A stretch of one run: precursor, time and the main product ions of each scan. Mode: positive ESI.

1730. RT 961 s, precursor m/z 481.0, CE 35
438.9 (135)
439.9 (1000)
440.8 (129)
456.8 (33)
457.5 (91)

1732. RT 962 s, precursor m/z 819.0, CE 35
242.0 (109)
343.9 (83)
345.9 (226)
347.8 (195)
437.9 (201)
439.9 (1000)
440.9 (283)
441.8 (970)
442.6 (84)
442.9 (127)
443.9 (227)
457.6 (88)
459.2 (67)
459.5 (93)
533.9 (168)
535.8 (140)
536.0 (120)
619.0 (99)

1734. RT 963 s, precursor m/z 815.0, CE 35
242.0 (103)
243.9 (39)
341.9 (45)
343.9 (129)
345.9 (149)
437.9 (823)
438.9 (129)
439.8 (1000)
440.8 (90)
441.9 (209)
455.4 (57)
455.7 (44)
531.8 (102)
533.7 (97)
533.9 (99)
617.0 (62)
618.9 (56)
619.2 (47)

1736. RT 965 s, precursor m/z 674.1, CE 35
233.0 (628)
234.1 (125)
295.0 (85)
295.9 (45)
297.0 (1000)
298.0 (220)
299.0 (515)
300.0 (89)
314.3 (48)
314.4 (48)
316.4 (48)
437.9 (96)
438.8 (64)
439.0 (53)
439.8 (282)
440.8 (61)
441.8 (130)
553.0 (43)

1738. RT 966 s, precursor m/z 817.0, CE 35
241.8 (78)
242.0 (79)
243.9 (50)
244.0 (53)
343.9 (106)
345.9 (135)
347.8 (59)
437.9 (394)
438.9 (100)
439.9 (1000)
440.9 (174)
441.9 (478)
443.8 (58)
457.3 (59)
531.9 (49)
533.7 (89)
533.9 (105)
535.9 (66)

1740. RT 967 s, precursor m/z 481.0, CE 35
439.0 (136)
439.9 (1000)
440.9 (156)
457.1 (48)
457.4 (81)
457.7 (83)
458.2 (20)

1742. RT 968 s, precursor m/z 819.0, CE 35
242.0 (81)
244.1 (105)
343.9 (60)
346.0 (214)
347.9 (151)
348.1 (121)
437.9 (198)
438.9 (82)
439.9 (1000)
440.9 (185)
441.9 (875)
442.8 (134)
443.9 (213)
457.7 (79)
533.8 (148)
535.9 (122)
621.0 (47)
787.4 (67)

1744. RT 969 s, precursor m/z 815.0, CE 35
241.9 (152)
244.0 (52)
343.8 (182)
345.9 (202)
348.0 (78)
437.9 (935)
438.9 (121)
439.9 (1000)
440.9 (82)
441.9 (276)
455.4 (59)
457.5 (106)
531.8 (107)
533.8 (209)
616.8 (63)
617.0 (90)
618.8 (62)
619.1 (96)

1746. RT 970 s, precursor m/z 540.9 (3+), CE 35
491.2 (176)
491.5 (109)
491.8 (62)
498.2 (97)
498.7 (56)
504.9 (48)
509.5 (110)
509.8 (71)
525.4 (79)
525.7 (61)
526.0 (74)
582.7 (62)
679.7 (87)
680.3 (50)
736.2 (1000)
736.7 (744)
737.2 (427)
737.7 (120)

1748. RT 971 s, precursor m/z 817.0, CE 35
242.0 (90)
343.9 (115)
345.9 (175)
347.7 (65)
347.9 (68)
437.8 (519)
438.9 (146)
439.8 (1000)
440.8 (177)
441.9 (374)
443.9 (53)
457.4 (60)
459.6 (56)
531.8 (86)
533.7 (68)
534.0 (75)
536.0 (66)
618.9 (77)

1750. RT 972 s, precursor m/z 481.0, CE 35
438.0 (28)
438.9 (128)
439.9 (1000)
440.9 (167)
456.6 (34)
457.4 (100)
458.5 (23)

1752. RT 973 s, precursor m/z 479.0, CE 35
436.7 (27)
437.9 (1000)
438.9 (213)
455.2 (81)
455.6 (78)
456.4 (26)

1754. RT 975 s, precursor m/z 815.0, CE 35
242.0 (128)
243.9 (68)
341.9 (66)
343.8 (152)
345.9 (191)
437.9 (826)
438.9 (151)
439.9 (1000)
440.7 (76)
441.0 (112)
441.9 (375)
455.3 (67)
457.3 (83)
531.9 (81)
532.1 (110)
533.9 (163)
616.9 (59)
681.3 (56)

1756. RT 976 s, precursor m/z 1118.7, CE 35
737.7 (188)
740.0 (173)
873.1 (264)
981.8 (91)
1001.2 (117)
1002.0 (131)
1008.5 (151)
1021.0 (101)
1043.8 (87)
1044.8 (135)
1053.8 (93)
1067.6 (326)
1070.8 (115)
1083.4 (92)
1098.8 (126)
1099.3 (146)
1100.8 (102)
1101.3 (1000)

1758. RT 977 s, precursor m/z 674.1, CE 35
219.0 (43)
233.0 (560)
234.0 (125)
234.2 (102)
294.9 (86)
296.0 (44)
297.0 (1000)
298.1 (221)
299.0 (681)
300.0 (120)
314.7 (75)
345.8 (54)
437.9 (66)
438.7 (49)
438.9 (61)
439.9 (390)
440.8 (84)
441.8 (146)

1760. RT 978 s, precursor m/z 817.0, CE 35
241.9 (67)
243.9 (39)
343.8 (133)
345.9 (130)
347.8 (88)
437.9 (400)
438.9 (83)
439.9 (1000)
440.9 (180)
441.9 (436)
443.9 (45)
457.6 (74)
531.8 (78)
533.9 (157)
535.9 (90)
618.9 (54)
620.9 (39)
786.2 (58)

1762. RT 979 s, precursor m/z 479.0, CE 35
437.9 (1000)
438.8 (192)
455.5 (91)

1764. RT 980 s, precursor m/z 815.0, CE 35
241.9 (67)
244.0 (67)
341.9 (45)
343.7 (135)
344.0 (141)
345.9 (197)
437.9 (780)
438.9 (104)
439.9 (1000)
440.8 (192)
441.9 (255)
455.1 (62)
455.6 (66)
457.1 (74)
457.5 (65)
531.9 (93)
533.9 (176)
619.1 (54)

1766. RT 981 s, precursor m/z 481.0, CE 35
439.0 (147)
439.9 (1000)
440.9 (162)
456.5 (21)
456.7 (23)
456.9 (25)
457.5 (87)
458.6 (24)

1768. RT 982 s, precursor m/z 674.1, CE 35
233.1 (560)
233.8 (57)
234.1 (103)
295.0 (116)
297.0 (1000)
298.1 (238)
299.1 (452)
300.0 (57)
314.7 (64)
316.7 (38)
345.7 (38)
437.9 (53)
439.0 (54)
439.8 (380)
441.0 (72)
442.0 (181)
457.6 (68)
632.6 (47)

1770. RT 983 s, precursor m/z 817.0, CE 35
241.9 (101)
243.8 (47)
244.0 (73)
344.0 (82)
345.8 (182)
346.1 (111)
347.8 (105)
437.9 (506)
438.7 (62)
439.0 (68)
439.9 (1000)
440.9 (169)
441.9 (498)
455.4 (72)
457.6 (49)
531.8 (56)
533.9 (187)
535.8 (102)

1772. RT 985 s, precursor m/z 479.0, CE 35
437.9 (1000)
438.9 (180)
455.2 (81)
455.6 (88)

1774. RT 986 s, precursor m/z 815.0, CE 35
242.0 (90)
343.7 (121)
343.9 (191)
345.9 (183)
347.8 (67)
437.9 (1000)
438.9 (104)
439.3 (108)
439.9 (920)
441.0 (114)
441.9 (338)
531.7 (85)
532.0 (137)
533.8 (174)
534.0 (145)
535.9 (97)
617.0 (69)
617.9 (74)

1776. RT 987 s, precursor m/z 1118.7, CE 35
707.0 (129)
741.3 (110)
875.9 (145)
979.2 (171)
984.5 (163)
1021.5 (216)
1023.6 (175)
1037.1 (176)
1045.7 (133)
1072.8 (159)
1083.1 (272)
1086.6 (114)
1089.2 (211)
1099.5 (173)
1100.7 (342)
1100.9 (352)
1101.2 (1000)
1101.5 (963)

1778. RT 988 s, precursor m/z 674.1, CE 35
233.1 (494)
234.1 (83)
295.0 (94)
297.0 (1000)
298.1 (171)
299.0 (528)
300.0 (84)
314.8 (67)
437.9 (59)
439.9 (363)
440.9 (98)
441.9 (86)
624.5 (43)
626.9 (39)
629.3 (45)
630.9 (48)
637.3 (55)
655.2 (37)

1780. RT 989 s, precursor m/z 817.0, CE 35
241.9 (74)
343.9 (116)
345.9 (184)
347.9 (95)
437.9 (537)
438.6 (64)
439.0 (99)
439.9 (1000)
440.9 (185)
441.9 (436)
442.9 (91)
457.4 (64)
457.8 (61)
531.9 (66)
533.8 (127)
535.7 (72)
535.9 (63)
619.0 (92)

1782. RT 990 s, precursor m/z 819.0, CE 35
241.9 (103)
243.8 (76)
343.9 (90)
345.9 (204)
347.9 (177)
437.9 (210)
438.8 (77)
439.9 (946)
440.9 (271)
441.9 (1000)
442.9 (175)
443.9 (191)
459.5 (62)
533.9 (119)
535.0 (65)
535.9 (147)
619.0 (73)
621.0 (77)

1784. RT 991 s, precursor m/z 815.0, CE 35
242.0 (123)
244.0 (55)
341.8 (39)
343.9 (146)
345.9 (152)
437.9 (831)
438.9 (125)
439.9 (1000)
440.7 (71)
441.0 (96)
441.9 (236)
455.3 (51)
455.6 (64)
457.5 (81)
457.8 (43)
531.9 (89)
533.9 (110)
618.9 (64)

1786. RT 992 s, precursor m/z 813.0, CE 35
242.0 (109)
343.9 (216)
437.8 (911)
438.9 (108)
439.9 (577)
531.7 (103)
532.0 (127)
680.3 (173)
680.7 (295)
681.3 (150)
723.2 (127)
736.2 (160)
736.5 (103)
737.2 (1000)
737.7 (315)
788.8 (155)
789.2 (129)
802.7 (308)

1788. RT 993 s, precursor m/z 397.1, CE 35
249.0 (21)
274.4 (28)
281.3 (24)
295.0 (97)
309.9 (55)
351.9 (28)
353.0 (50)
353.3 (33)
353.9 (23)
354.6 (34)
354.9 (55)
355.9 (1000)
356.8 (30)
376.1 (41)
378.0 (42)
379.0 (87)
379.8 (47)
380.0 (48)

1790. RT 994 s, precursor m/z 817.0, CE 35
241.8 (69)
242.0 (56)
243.9 (55)
344.0 (52)
345.8 (174)
347.8 (73)
437.9 (309)
438.8 (95)
439.8 (1000)
440.7 (172)
440.9 (163)
441.9 (458)
457.2 (51)
459.4 (57)
459.5 (57)
533.9 (151)
535.8 (63)
618.9 (58)

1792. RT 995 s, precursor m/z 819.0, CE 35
241.9 (55)
345.9 (229)
347.8 (198)
437.9 (162)
439.9 (980)
440.9 (221)
441.9 (1000)
442.7 (150)
442.9 (158)
443.8 (278)
445.8 (48)
457.5 (60)
459.5 (84)
533.9 (122)
535.8 (118)
536.0 (89)
536.8 (52)
620.9 (78)

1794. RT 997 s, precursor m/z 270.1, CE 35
168.8 (29)
184.9 (367)
204.9 (71)
224.7 (48)
224.9 (58)
226.2 (39)
226.8 (72)
228.7 (71)
239.9 (42)
240.9 (32)
241.1 (33)
241.8 (71)
243.0 (1000)
244.0 (123)
252.0 (33)
252.8 (54)
253.1 (29)
255.9 (31)

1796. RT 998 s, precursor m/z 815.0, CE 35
241.7 (82)
241.9 (98)
243.9 (50)
341.9 (51)
343.8 (151)
345.8 (162)
437.9 (705)
438.9 (198)
439.9 (1000)
440.9 (102)
441.9 (267)
455.6 (75)
531.9 (105)
534.0 (228)
617.0 (77)
618.9 (64)
619.1 (63)
722.9 (49)

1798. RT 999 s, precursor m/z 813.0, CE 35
242.0 (61)
341.9 (60)
344.0 (163)
345.9 (102)
437.9 (1000)
438.9 (81)
439.9 (505)
455.5 (86)
531.8 (123)
533.9 (101)
680.8 (110)
736.4 (59)
736.6 (61)
736.8 (77)
737.3 (380)
737.8 (98)
788.8 (64)
802.8 (196)

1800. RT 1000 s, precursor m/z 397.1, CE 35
144.7 (25)
162.8 (31)
272.0 (59)
272.4 (30)
274.0 (65)
274.4 (43)
294.9 (54)
313.0 (25)
336.9 (41)
352.8 (24)
353.1 (29)
354.1 (26)
355.0 (64)
355.9 (1000)
368.9 (28)
378.1 (44)
379.0 (157)
379.8 (78)

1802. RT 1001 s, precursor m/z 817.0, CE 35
241.9 (83)
244.0 (51)
343.6 (61)
343.9 (77)
345.9 (186)
347.9 (131)
437.9 (331)
438.9 (89)
439.8 (1000)
440.9 (228)
441.8 (598)
443.7 (52)
443.9 (64)
457.4 (61)
533.9 (181)
535.0 (56)
535.8 (69)
618.9 (46)

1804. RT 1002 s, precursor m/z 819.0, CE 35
241.9 (55)
242.1 (55)
244.0 (72)
343.9 (54)
345.9 (152)
347.9 (151)
437.9 (190)
438.9 (46)
439.9 (926)
440.9 (240)
441.9 (1000)
442.9 (188)
443.8 (164)
457.3 (43)
457.7 (48)
533.9 (124)
535.8 (129)
621.0 (67)

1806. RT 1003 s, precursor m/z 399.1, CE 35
144.9 (184)
162.9 (176)
275.1 (112)
275.5 (89)
286.0 (207)
305.9 (84)
306.1 (95)
314.9 (100)
353.9 (179)
354.9 (81)
355.9 (192)
356.1 (195)
356.6 (146)
357.0 (210)
357.9 (1000)
358.9 (78)
369.3 (129)
380.1 (86)

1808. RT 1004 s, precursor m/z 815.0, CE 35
241.9 (56)
341.9 (37)
343.9 (136)
345.9 (175)
437.9 (730)
438.9 (164)
439.9 (1000)
440.9 (72)
441.9 (242)
455.6 (50)
457.3 (57)
459.5 (35)
531.8 (70)
533.8 (129)
534.0 (101)
535.8 (32)
616.9 (37)
619.0 (47)

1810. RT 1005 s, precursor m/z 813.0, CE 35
343.9 (107)
345.9 (135)
437.9 (842)
439.0 (113)
439.9 (590)
531.9 (167)
680.2 (164)
680.8 (418)
736.3 (130)
736.8 (506)
737.3 (1000)
737.7 (353)
737.9 (237)
788.7 (244)
789.1 (122)
794.3 (125)
802.3 (126)
802.8 (497)

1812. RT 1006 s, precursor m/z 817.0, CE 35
241.9 (65)
343.9 (107)
345.6 (173)
345.9 (160)
347.9 (131)
438.0 (403)
438.9 (177)
439.9 (1000)
440.9 (302)
441.9 (793)
443.9 (64)
457.3 (81)
457.6 (70)
533.8 (124)
534.0 (126)
535.7 (82)
619.0 (64)
722.6 (74)

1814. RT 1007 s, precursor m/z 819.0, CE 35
241.9 (87)
243.9 (76)
343.9 (71)
345.9 (139)
347.8 (161)
437.9 (148)
439.8 (1000)
440.8 (201)
441.9 (874)
442.9 (162)
443.9 (283)
457.3 (51)
459.4 (76)
533.9 (134)
535.0 (49)
535.8 (122)
619.0 (60)
620.9 (63)

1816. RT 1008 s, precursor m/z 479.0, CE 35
247.0 (22)
437.9 (1000)
438.9 (217)
455.4 (89)

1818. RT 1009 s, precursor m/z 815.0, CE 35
241.9 (79)
341.9 (53)
343.9 (199)
345.8 (199)
437.9 (1000)
438.7 (75)
438.9 (145)
439.9 (998)
440.9 (80)
441.1 (65)
441.9 (244)
456.8 (52)
457.3 (69)
457.6 (60)
531.9 (100)
533.9 (155)
617.1 (55)
723.0 (46)

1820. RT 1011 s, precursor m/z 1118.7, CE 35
864.1 (170)
892.3 (127)
912.1 (114)
971.8 (236)
998.4 (165)
1002.5 (131)
1002.9 (251)
1029.2 (200)
1036.0 (131)
1043.4 (116)
1052.7 (148)
1054.2 (119)
1054.5 (111)
1064.4 (143)
1081.3 (338)
1083.5 (130)
1100.6 (235)
1101.3 (1000)

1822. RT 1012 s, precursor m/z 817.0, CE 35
242.0 (98)
244.0 (58)
343.8 (106)
345.9 (139)
347.8 (65)
437.7 (426)
437.9 (393)
438.9 (150)
439.9 (1000)
440.4 (63)
440.8 (164)
441.9 (442)
442.9 (53)
443.9 (61)
457.4 (87)
533.9 (136)
535.9 (52)
619.0 (95)

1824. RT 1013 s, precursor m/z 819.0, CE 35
243.9 (79)
345.7 (151)
345.9 (165)
347.9 (152)
437.9 (228)
438.8 (72)
439.9 (895)
440.9 (249)
441.9 (1000)
443.0 (157)
443.9 (242)
457.4 (127)
533.9 (190)
535.8 (146)
536.0 (172)
619.1 (112)
621.0 (116)
786.9 (86)

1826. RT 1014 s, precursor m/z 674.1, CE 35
233.1 (611)
233.9 (48)
234.1 (110)
295.1 (110)
296.1 (38)
297.0 (1000)
298.0 (187)
299.0 (620)
300.1 (47)
345.9 (40)
437.9 (85)
438.8 (36)
439.9 (312)
440.9 (80)
441.7 (145)
441.9 (144)
458.7 (47)
614.2 (39)

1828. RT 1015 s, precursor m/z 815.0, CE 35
241.9 (105)
243.9 (58)
343.9 (189)
345.9 (170)
437.9 (798)
438.9 (150)
439.9 (1000)
440.8 (71)
441.9 (228)
455.1 (46)
455.5 (69)
457.2 (45)
457.6 (70)
531.9 (130)
533.9 (146)
535.8 (61)
616.9 (43)
619.0 (80)

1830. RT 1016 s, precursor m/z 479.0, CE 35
437.8 (1000)
438.8 (165)
455.5 (113)

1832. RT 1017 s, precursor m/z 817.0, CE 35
241.9 (79)
243.9 (44)
343.8 (95)
345.9 (182)
347.7 (48)
347.9 (63)
437.9 (375)
438.9 (87)
439.9 (1000)
440.9 (144)
441.9 (495)
442.9 (54)
443.9 (49)
457.5 (57)
531.8 (60)
533.8 (138)
618.9 (53)
619.1 (69)

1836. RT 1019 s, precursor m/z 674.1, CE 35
231.0 (36)
233.1 (386)
234.1 (117)
295.1 (88)
297.0 (1000)
298.0 (240)
299.0 (512)
299.9 (48)
314.5 (51)
316.8 (32)
345.9 (33)
437.9 (63)
439.9 (289)
440.9 (35)
441.1 (33)
441.9 (159)
626.5 (43)
628.8 (41)

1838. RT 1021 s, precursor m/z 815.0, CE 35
241.9 (80)
244.0 (34)
341.9 (61)
344.0 (140)
346.0 (212)
437.9 (882)
438.9 (116)
439.9 (1000)
440.7 (53)
440.9 (64)
441.8 (213)
455.5 (68)
457.1 (48)
457.5 (67)
531.7 (111)
533.9 (122)
617.0 (43)
619.0 (45)

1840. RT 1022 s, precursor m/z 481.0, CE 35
438.9 (116)
439.8 (1000)
440.9 (179)
457.4 (88)

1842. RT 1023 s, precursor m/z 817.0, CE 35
242.1 (69)
244.0 (41)
343.9 (88)
345.9 (106)
347.9 (46)
437.9 (405)
438.9 (77)
439.9 (1000)
440.9 (109)
441.8 (388)
442.9 (46)
457.3 (63)
531.7 (47)
533.8 (88)
534.2 (47)
534.8 (40)
535.7 (45)
619.1 (59)

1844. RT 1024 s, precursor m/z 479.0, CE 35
437.9 (1000)
438.8 (166)
455.1 (38)
455.5 (77)

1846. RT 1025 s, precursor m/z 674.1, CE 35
233.1 (484)
234.1 (146)
295.0 (73)
295.3 (63)
296.0 (46)
297.1 (1000)
298.0 (255)
299.0 (490)
300.0 (64)
314.4 (47)
314.6 (47)
437.8 (132)
439.0 (86)
439.8 (314)
440.9 (81)
441.9 (125)
561.9 (43)
628.7 (40)

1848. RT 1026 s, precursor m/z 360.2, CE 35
128.0 (30)
185.0 (53)
231.0 (1000)
232.0 (105)
285.1 (117)
286.0 (30)
303.1 (38)
313.0 (53)
314.1 (27)
315.0 (36)

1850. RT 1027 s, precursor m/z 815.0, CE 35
241.9 (65)
244.0 (47)
343.9 (209)
345.8 (145)
347.8 (59)
437.9 (908)
438.8 (158)
439.9 (1000)
440.9 (120)
441.9 (224)
455.4 (98)
457.5 (98)
457.8 (53)
531.9 (129)
533.8 (131)
535.8 (52)
616.9 (58)
617.2 (60)

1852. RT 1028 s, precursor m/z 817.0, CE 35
241.8 (59)
242.0 (82)
343.9 (110)
345.8 (194)
347.9 (88)
437.9 (537)
438.9 (137)
439.9 (1000)
440.8 (145)
441.0 (152)
441.9 (429)
457.5 (73)
531.9 (65)
534.0 (128)
535.9 (73)
617.0 (56)
619.0 (74)
736.2 (57)

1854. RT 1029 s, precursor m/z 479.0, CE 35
433.0 (22)
437.9 (1000)
438.9 (200)
454.7 (27)
455.0 (48)
455.3 (94)
455.7 (74)

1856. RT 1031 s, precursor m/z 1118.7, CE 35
714.1 (182)
737.8 (156)
779.1 (258)
834.5 (190)
868.9 (170)
967.5 (202)
1004.5 (207)
1061.8 (382)
1067.7 (166)
1072.5 (266)
1072.7 (260)
1073.8 (418)
1080.4 (216)
1082.0 (139)
1089.7 (159)
1098.4 (147)
1100.8 (267)
1101.4 (1000)

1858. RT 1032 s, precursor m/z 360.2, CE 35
128.0 (30)
185.0 (51)
203.0 (20)
231.1 (1000)
232.0 (101)
285.1 (130)
286.0 (26)
303.0 (51)
312.8 (29)
313.1 (38)
315.0 (40)

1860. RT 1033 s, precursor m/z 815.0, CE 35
241.9 (166)
243.9 (72)
343.9 (188)
345.7 (158)
346.0 (162)
437.9 (860)
438.9 (116)
439.8 (1000)
440.8 (70)
441.9 (197)
455.4 (55)
457.2 (76)
457.6 (64)
531.9 (143)
533.8 (178)
618.9 (64)
619.2 (64)
804.9 (87)

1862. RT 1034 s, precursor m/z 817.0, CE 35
241.9 (49)
244.2 (42)
343.7 (52)
344.0 (58)
345.9 (198)
347.9 (87)
437.9 (371)
438.9 (81)
439.9 (1000)
440.9 (155)
441.8 (433)
443.9 (50)
457.5 (53)
533.8 (139)
535.7 (48)
535.9 (50)
618.9 (47)
619.1 (50)

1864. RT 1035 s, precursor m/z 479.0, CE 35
437.9 (1000)
438.9 (148)
455.3 (87)
455.6 (86)

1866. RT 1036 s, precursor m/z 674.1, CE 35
233.1 (500)
234.1 (111)
294.9 (76)
295.1 (74)
296.2 (48)
297.0 (1000)
298.0 (234)
299.0 (458)
300.2 (40)
314.6 (44)
314.7 (68)
316.6 (52)
438.0 (57)
439.9 (429)
440.9 (77)
441.8 (188)
632.7 (48)
656.4 (42)

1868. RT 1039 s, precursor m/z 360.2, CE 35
128.0 (32)
185.0 (47)
231.0 (1000)
232.0 (103)
285.1 (135)
303.1 (30)
313.0 (57)
314.0 (23)
315.0 (44)

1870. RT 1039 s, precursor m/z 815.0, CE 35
241.9 (68)
341.9 (66)
343.9 (206)
345.9 (158)
437.9 (777)
438.9 (166)
439.9 (1000)
440.8 (128)
441.0 (107)
441.9 (301)
455.3 (95)
455.6 (75)
457.4 (73)
531.9 (178)
533.9 (187)
617.1 (70)
618.9 (64)
804.2 (63)

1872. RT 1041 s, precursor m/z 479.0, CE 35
436.8 (30)
437.9 (1000)
438.9 (157)
454.6 (25)
454.9 (43)
455.5 (106)

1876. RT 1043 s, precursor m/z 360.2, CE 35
128.0 (34)
185.0 (41)
199.0 (61)
231.0 (1000)
232.0 (95)
285.1 (112)
303.1 (46)
313.0 (115)
314.0 (31)
315.0 (68)
318.8 (28)
342.9 (23)

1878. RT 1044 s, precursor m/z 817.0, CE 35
241.9 (89)
243.9 (68)
343.9 (108)
345.9 (172)
348.0 (85)
437.9 (445)
438.8 (83)
439.0 (76)
439.9 (1000)
440.9 (204)
441.9 (323)
457.2 (42)
457.6 (76)
531.9 (77)
533.9 (176)
535.9 (55)
618.8 (53)
619.0 (51)

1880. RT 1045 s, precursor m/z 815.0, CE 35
242.0 (80)
259.8 (53)
343.9 (123)
345.8 (188)
437.8 (676)
438.9 (149)
439.8 (1000)
440.8 (53)
440.9 (56)
442.0 (287)
455.3 (65)
455.6 (82)
457.4 (83)
531.9 (113)
533.9 (113)
618.7 (55)
619.0 (72)
619.2 (66)

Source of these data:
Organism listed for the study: Lotus japonicus
Mass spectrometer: LTQ-FT (Thermo Fisher Scientific)
Sample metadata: organism: Lotus japonicus; tissue: stem; ecotype: MG-20
Data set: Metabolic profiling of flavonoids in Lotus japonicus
